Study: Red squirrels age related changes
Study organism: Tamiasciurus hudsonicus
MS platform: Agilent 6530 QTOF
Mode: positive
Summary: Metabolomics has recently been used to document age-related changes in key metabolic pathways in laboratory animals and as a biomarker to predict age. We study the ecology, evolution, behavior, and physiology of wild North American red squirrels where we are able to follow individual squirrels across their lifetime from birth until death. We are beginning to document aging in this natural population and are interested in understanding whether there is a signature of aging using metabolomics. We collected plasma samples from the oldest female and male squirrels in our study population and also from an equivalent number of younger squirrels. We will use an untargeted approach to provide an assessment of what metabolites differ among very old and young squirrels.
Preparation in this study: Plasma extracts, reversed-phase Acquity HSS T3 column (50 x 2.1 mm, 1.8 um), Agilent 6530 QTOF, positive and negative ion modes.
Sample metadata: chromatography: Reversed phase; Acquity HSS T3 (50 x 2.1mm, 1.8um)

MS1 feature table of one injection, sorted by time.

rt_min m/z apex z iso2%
26.77 902.753 7.0e3 - -
26.77 675.474 4.4e3 1 54
26.77 339.290 4.2e3 1 -
26.77 685.551 4.1e3 - -
26.77 679.484 3.6e3 1 23
26.77 800.665 3.6e3 - -
26.77 633.487 3.2e3 - -
26.78 640.589 1.2e4 1 13
26.78 317.242 7.0e3 2 -
26.78 905.780 5.3e3 1 -
26.78 313.273 5.2e3 1 -
26.78 627.555 3.8e3 - -
26.79 690.453 4.5e3 1 -
26.79 626.572 4.2e3 - -
26.80 667.529 4.1e3 - -
26.80 955.762 3.0e3 1 -
26.81 816.661 8.5e3 1 19
26.81 874.681 4.3e3 - -
26.81 879.745 3.9e3 - -
26.81 627.545 3.3e3 - -
26.81 897.713 3.2e3 - -
26.81 795.647 3.0e3 1 -
26.82 824.654 2.0e4 1 17
26.82 669.558 7.5e3 - -
26.82 727.566 4.2e3 1 -
26.83 909.774 6.6e3 - -
26.83 891.742 3.2e3 - -
26.86 846.639 1.2e4 1 -
26.88 908.609 9.6e3 1 41
26.88 838.653 6.0e3 1 -
26.89 426.319 1.5e4 2 -
26.89 435.307 4.7e3 2 -
26.89 895.655 3.4e3 - -
26.91 894.688 5.1e3 - -
26.91 823.663 6.0e3 - -
26.91 721.574 3.8e3 1 -
26.96 885.717 3.0e3 - -
26.96 919.739 1.5e4 1 32
26.98 904.805 8.6e3 - -
26.98 873.688 7.0e3 - -
